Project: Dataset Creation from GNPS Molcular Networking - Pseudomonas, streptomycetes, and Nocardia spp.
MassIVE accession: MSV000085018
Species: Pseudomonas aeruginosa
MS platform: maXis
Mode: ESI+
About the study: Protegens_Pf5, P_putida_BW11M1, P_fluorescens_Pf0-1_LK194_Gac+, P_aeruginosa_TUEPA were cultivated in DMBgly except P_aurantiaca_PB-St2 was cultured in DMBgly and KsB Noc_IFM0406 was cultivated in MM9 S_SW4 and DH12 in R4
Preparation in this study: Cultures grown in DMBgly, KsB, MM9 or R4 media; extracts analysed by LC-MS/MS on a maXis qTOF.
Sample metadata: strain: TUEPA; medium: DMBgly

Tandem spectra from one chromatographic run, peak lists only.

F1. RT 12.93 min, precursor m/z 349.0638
120.0450 9
178.0329 3
186.0571 4
190.0323 8
201.9820 5
219.9928 5
222.0224 4
230.0273 16
260.0723 5
280.0126 9
288.1974 13
289.1980 4
319.0898 8
349.0649 100

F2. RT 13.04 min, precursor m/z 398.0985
162.0248 15
189.0490 5
219.0587 100
220.0648 23
221.0560 5
262.0984 6
306.0701 2
308.0854 5
352.1128 2

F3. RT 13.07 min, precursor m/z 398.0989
162.0247 15
189.0480 5
190.0324 2
219.0590 100
220.0645 23
221.0544 3
221.0695 3
262.0986 7
289.0088 2
308.0855 3

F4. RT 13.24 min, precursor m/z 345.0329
109.0757 4
126.0372 5
204.0480 38
205.0508 5
219.0589 5
243.9863 18
245.0746 100
246.0778 17
247.0704 4
259.9517 4
267.0565 41
268.0592 7
277.9627 5
295.9722 4

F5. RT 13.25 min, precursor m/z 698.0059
245.0747 70
272.9780 19
277.0465 18
290.9889 33
298.9936 37
323.0524 23
331.9739 100
332.9774 16
333.9891 31
349.9843 24
376.9718 45
495.9135 80
496.9162 27
497.9263 20

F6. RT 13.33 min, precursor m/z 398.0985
162.0248 17
189.0484 6
219.0590 100
220.0652 24
221.0552 4
221.0697 2
262.0976 6
308.0852 5

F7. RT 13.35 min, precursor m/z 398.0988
162.0249 19
189.0482 7
219.0589 100
220.0651 26
221.0550 4
221.0701 4
262.0979 5
308.0862 5

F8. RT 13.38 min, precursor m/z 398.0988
162.0250 18
163.0285 2
189.0480 6
219.0589 100
220.0650 25
221.0550 4
221.0700 3
262.0980 6
308.0855 5
352.1120 2

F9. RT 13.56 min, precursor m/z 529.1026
101.0293 12
128.0530 32
163.0327 18
172.0430 43
173.0506 27
189.0482 24
206.0285 42
235.0363 12
324.0839 100
325.0865 18
326.0802 7
334.0680 11
335.0762 57
336.0795 11

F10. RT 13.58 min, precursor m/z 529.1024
101.0295 12
128.0531 33
163.0326 17
172.0428 42
173.0505 26
189.0486 22
206.0285 42
235.0368 8
324.0840 100
325.0869 17
326.0807 9
334.0685 9
335.0760 50
336.0801 10

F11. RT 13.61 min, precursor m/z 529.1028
101.0294 13
128.0531 34
163.0328 19
172.0428 46
173.0505 28
189.0485 21
206.0287 41
235.0364 12
324.0840 100
325.0864 19
326.0806 9
334.0681 10
335.0760 52
336.0800 10

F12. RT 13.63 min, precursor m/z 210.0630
57.0333 8
73.0104 84
74.0137 4
75.0063 4
91.0211 45
93.0170 2
120.0444 100
121.0478 10
137.0056 3
146.0602 5
178.0324 11
179.0383 2
192.0482 3

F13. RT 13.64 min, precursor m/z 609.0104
168.0096 13
200.0139 7
201.0215 6
231.0327 100
232.0378 17
233.0285 6
398.9529 5
399.9595 5
400.9686 16
430.9799 4
505.9492 7
507.9646 10
508.9687 4
609.0111 8

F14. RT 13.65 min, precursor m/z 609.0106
168.0095 11
200.0143 8
201.0217 7
231.0328 100
232.0371 14
233.0284 4
398.9536 5
399.9602 4
400.9690 14
463.9944 4
505.9500 6
507.9651 11
508.9651 3
609.0120 6

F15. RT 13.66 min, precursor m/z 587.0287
136.0432 12
210.0585 70
246.0797 16
276.9316 14
289.0095 100
290.0126 17
294.9419 22
298.9949 16
300.0002 15
307.0204 18
331.9740 15
333.9898 83
334.9923 23
483.9669 14

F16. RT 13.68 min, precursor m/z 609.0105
168.0092 12
200.0144 6
201.0217 6
231.0328 100
232.0372 15
233.0298 4
398.9549 6
399.9595 4
400.9692 12
430.9802 4
463.9926 4
505.9490 6
507.9651 12
609.0110 6

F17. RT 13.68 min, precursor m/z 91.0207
53.0184 16
55.9799 6
59.9908 5
62.0239 6
65.0385 36
66.0414 13
72.9378 24
77.0378 9
80.0345 23
81.9365 15
82.0141 100
88.0035 6
88.0250 7

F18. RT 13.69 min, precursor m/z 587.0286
210.0587 52
222.0223 12
246.0805 10
262.0520 13
289.0097 85
290.0124 13
290.9879 11
294.9418 16
298.9940 15
300.0022 11
307.0201 14
333.9893 100
334.9922 19
483.9674 10

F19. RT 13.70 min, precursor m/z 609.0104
168.0091 11
200.0142 6
201.0229 5
231.0328 100
232.0375 12
233.0299 5
398.9523 3
399.9603 4
400.9686 13
430.9792 3
505.9514 7
507.9641 10
508.9671 3
609.0120 7

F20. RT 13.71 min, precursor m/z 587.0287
136.0430 15
210.0586 59
262.0540 17
276.9323 13
289.0096 93
290.0120 15
294.9418 18
298.9944 17
299.9994 17
305.0590 19
307.0202 19
333.9898 100
334.9915 18
485.9806 15

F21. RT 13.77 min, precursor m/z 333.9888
162.0561 14
178.0326 13
214.0878 9
272.9783 9
275.9242 13
286.9935 7
289.0097 100
290.0125 18
290.9886 19
293.9349 27
298.9935 22
301.0078 10
307.0196 18
307.0538 27

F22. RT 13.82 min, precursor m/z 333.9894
162.0553 8
214.0863 10
247.0169 8
249.9624 8
272.9787 13
275.9240 15
289.0096 100
290.0111 20
290.9890 26
293.9347 28
298.9944 16
299.9984 9
307.0210 22
307.0538 19

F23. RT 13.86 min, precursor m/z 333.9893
247.0176 7
249.9621 12
272.9778 8
275.9229 9
287.0146 6
289.0098 100
290.0123 18
290.9886 18
293.9352 24
298.9944 16
299.9978 10
301.0099 7
307.0198 19
307.0533 9

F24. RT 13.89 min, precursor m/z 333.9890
247.0168 12
249.9613 11
272.9783 10
275.9247 9
289.0096 100
290.0120 21
290.9895 19
291.9937 8
293.9341 26
294.9391 9
298.9931 22
299.9987 8
301.0094 10
307.0205 27

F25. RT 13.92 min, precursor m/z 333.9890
247.0168 9
249.9621 11
272.9799 8
275.9240 8
287.0150 5
289.0099 100
290.0138 17
290.9890 22
293.9337 25
294.9416 6
298.9936 26
299.9977 10
301.0087 10
307.0202 18

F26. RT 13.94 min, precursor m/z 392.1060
178.0323 23
190.0325 56
215.0814 43
256.0440 22
289.0101 100
290.9887 21
298.9940 36
300.0302 21
305.0045 30
307.0207 28
317.0771 23
318.0815 64
319.0881 46
367.0375 35

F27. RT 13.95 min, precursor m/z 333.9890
191.9749 6
247.0172 8
249.9618 6
272.9786 9
275.9241 11
289.0097 100
290.0130 18
290.9894 17
291.9932 6
293.9343 25
294.9396 7
298.9944 18
300.0002 8
307.0199 19

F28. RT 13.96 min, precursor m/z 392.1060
178.0330 14
190.0330 54
215.0829 16
256.0426 15
289.0102 100
290.9884 24
293.9354 15
298.9943 19
305.0045 17
307.0198 25
318.0824 38
319.0887 22
333.9891 19
367.0365 19

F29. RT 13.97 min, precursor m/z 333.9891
232.9595 7
247.0158 10
249.9625 6
272.9781 9
275.9235 9
287.0135 6
289.0096 100
290.0121 16
290.9893 18
293.9338 25
298.9935 14
299.9995 8
301.0085 8
307.0200 22

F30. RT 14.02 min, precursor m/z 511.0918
146.0275 2
172.0428 21
188.0948 2
206.0306 11
289.0103 6
306.0699 100
307.0734 20
308.0658 4
332.0849 5
333.9897 4
360.0790 4
376.0572 3
378.0909 3

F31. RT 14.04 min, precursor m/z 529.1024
128.0530 10
163.0331 9
172.0429 48
173.0502 28
260.0377 22
306.0701 32
307.0539 100
308.0570 12
325.0647 85
326.0685 12
334.0680 39
335.0523 8
335.0755 54
336.0797 7

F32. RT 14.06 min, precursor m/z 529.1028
128.0532 22
162.0249 12
163.0327 26
172.0428 61
173.0506 60
260.0384 20
306.0701 32
307.0542 89
308.0570 15
324.0834 13
325.0649 79
334.0685 33
335.0761 100
336.0793 20

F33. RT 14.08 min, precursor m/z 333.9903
162.0555 38
178.0323 38
182.0602 24
200.0711 19
214.0868 14
230.0649 10
249.9626 10
275.9233 12
289.0096 100
290.0127 10
290.9885 11
293.9335 20
298.9953 14
307.0202 17

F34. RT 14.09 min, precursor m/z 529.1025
101.0295 13
128.0530 23
162.0248 16
163.0327 34
172.0431 41
173.0508 75
174.0574 16
306.0702 10
307.0542 25
324.0840 13
325.0647 21
334.0685 10
335.0762 100
336.0792 20

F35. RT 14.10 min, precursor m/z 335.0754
162.0555 26
172.0431 20
178.0320 26
179.0350 7
182.0600 30
200.0706 18
214.0868 10
247.0170 7
249.9647 9
289.0099 100
290.0118 21
290.9896 7
294.9403 8
307.0196 17

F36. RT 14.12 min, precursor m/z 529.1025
101.0296 15
128.0530 26
162.0250 20
163.0327 43
172.0430 39
173.0507 90
174.0574 20
206.0299 6
307.0540 10
324.0838 13
325.0649 8
335.0760 100
336.0791 20
337.0728 10

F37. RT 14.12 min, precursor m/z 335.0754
162.0555 22
163.0323 8
172.0433 34
178.0320 22
182.0607 13
200.0705 12
247.0180 7
249.9631 12
289.0099 100
290.0127 17
291.0069 6
298.9940 6
301.0088 9
307.0204 19

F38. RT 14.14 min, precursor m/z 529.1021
101.0295 16
128.0530 27
162.0249 21
163.0325 45
164.0369 5
172.0428 39
173.0506 93
174.0573 20
206.0296 6
307.0540 6
324.0840 13
335.0761 100
336.0793 20
337.0724 9

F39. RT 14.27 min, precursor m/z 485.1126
96.0812 6
128.0533 53
129.0607 100
130.0648 8
131.0571 5
162.0403 6
163.0328 14
189.0483 16
206.0273 6
280.0935 21
281.0972 5
291.0862 55
292.0892 10
293.0818 7

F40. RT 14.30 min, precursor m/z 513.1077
101.0294 9
128.0529 23
146.0275 15
163.0328 11
172.0428 54
173.0491 20
189.0484 34
206.0306 11
235.0362 9
308.0859 26
334.0681 100
335.0745 51
336.0656 8
376.0575 9

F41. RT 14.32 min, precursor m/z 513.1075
101.0294 11
128.0530 14
146.0273 14
162.0246 6
163.0327 13
172.0428 55
173.0501 21
189.0483 35
206.0306 7
235.0363 8
308.0856 24
334.0680 100
335.0742 52
336.0664 10

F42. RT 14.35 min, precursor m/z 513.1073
101.0294 10
128.0529 13
146.0273 16
162.0247 6
163.0326 16
172.0428 62
173.0501 25
189.0483 36
206.0307 8
235.0360 8
308.0854 24
334.0680 100
335.0743 50
336.0670 10

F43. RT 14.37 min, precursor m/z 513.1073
101.0294 10
128.0531 13
146.0273 16
162.0249 7
163.0328 16
172.0429 64
173.0500 27
189.0483 36
206.0307 8
235.0362 8
308.0855 25
334.0681 100
335.0744 49
336.0660 10

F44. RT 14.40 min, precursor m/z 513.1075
101.0295 10
128.0529 14
146.0272 16
162.0246 6
163.0324 15
172.0429 60
173.0502 24
189.0484 35
206.0307 8
235.0361 8
308.0854 24
334.0681 100
335.0745 48
336.0728 9

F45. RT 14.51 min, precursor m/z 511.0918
172.0428 38
173.0474 4
189.0484 3
206.0307 14
306.0698 100
307.0728 21
308.0671 5
334.0684 9
335.0742 4

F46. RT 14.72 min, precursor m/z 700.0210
245.0747 71
247.0903 27
289.0097 41
290.9891 14
298.9937 22
323.0520 25
331.9738 48
333.9896 100
334.9920 19
376.9716 61
377.9774 22
378.9869 22
495.9131 22
497.9280 37

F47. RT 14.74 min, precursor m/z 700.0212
245.0748 71
247.0898 24
289.0098 34
290.9888 16
298.9940 18
323.0519 24
331.9739 46
333.9893 100
334.9919 16
376.9715 58
377.9776 20
378.9861 20
495.9136 20
497.9283 36

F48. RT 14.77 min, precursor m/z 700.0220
219.0590 15
245.0745 69
247.0897 24
289.0101 34
298.9940 18
323.0519 28
331.9738 48
333.9895 100
334.9915 18
376.9716 58
377.9775 26
378.9859 21
495.9147 21
497.9288 37

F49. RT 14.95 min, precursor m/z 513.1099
128.0531 34
146.0272 15
172.0429 49
173.0478 6
189.0486 5
190.0324 10
206.0307 7
306.0698 100
307.0731 25
308.0677 7
334.0686 8
366.0734 9
376.0578 15
378.0735 20

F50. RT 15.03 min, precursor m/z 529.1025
101.0297 7
128.0530 14
162.0253 8
163.0327 18
172.0430 35
173.0510 50
174.0579 8
306.0703 8
307.0740 5
324.0825 8
334.0678 31
335.0757 100
336.0783 19
337.0727 9

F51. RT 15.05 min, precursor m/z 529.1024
101.0292 11
128.0533 15
162.0249 6
163.0326 21
172.0432 46
173.0506 55
174.0569 13
306.0697 15
307.0748 6
324.0837 9
334.0683 32
335.0755 100
336.0789 19
337.0743 9

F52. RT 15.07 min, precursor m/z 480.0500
206.0273 8
275.0310 100
276.0340 16
277.0271 9
303.0260 18
304.0293 3
480.0510 70

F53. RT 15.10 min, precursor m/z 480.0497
206.0274 8
275.0311 100
276.0342 16
277.0273 9
303.0262 19
304.0293 3
480.0511 71

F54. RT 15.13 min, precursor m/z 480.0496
206.0275 8
275.0310 100
276.0340 16
277.0273 8
303.0260 18
304.0288 3
325.0642 3
480.0510 67

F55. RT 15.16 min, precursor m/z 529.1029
101.0294 10
128.0529 14
162.0247 11
163.0326 23
172.0430 42
173.0507 55
174.0574 10
206.0299 5
306.0704 11
324.0846 9
334.0684 33
335.0760 100
336.0791 18
337.0724 10

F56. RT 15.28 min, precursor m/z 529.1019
101.0292 11
128.0530 18
162.0253 9
163.0326 25
172.0431 46
173.0507 56
174.0572 10
206.0290 9
306.0703 11
324.0833 9
334.0684 33
335.0756 100
336.0788 23
337.0721 9

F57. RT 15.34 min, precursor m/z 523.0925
172.0431 100
173.0466 11
220.0427 18
274.0543 8
285.0464 44
286.0500 10
288.0392 26
302.0493 16
307.0540 66
308.0569 13
325.0649 33
326.0675 9
352.0578 11
378.0723 9

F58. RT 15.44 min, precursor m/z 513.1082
101.0294 8
128.0532 13
162.0249 8
163.0328 20
172.0429 100
173.0503 49
174.0573 10
206.0309 16
308.0857 78
309.0892 13
334.0686 69
335.0758 90
336.0788 16
337.0724 8

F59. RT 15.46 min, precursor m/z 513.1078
101.0296 7
128.0531 13
162.0249 9
163.0325 20
172.0429 100
173.0504 50
174.0575 10
206.0307 13
308.0857 67
309.0888 13
334.0685 60
335.0757 74
336.0780 14
337.0717 6

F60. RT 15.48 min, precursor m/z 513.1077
101.0296 6
128.0532 11
162.0250 7
163.0329 18
172.0430 100
173.0505 48
174.0573 9
189.0484 6
206.0309 11
308.0858 54
309.0892 11
334.0685 49
335.0758 59
336.0785 11
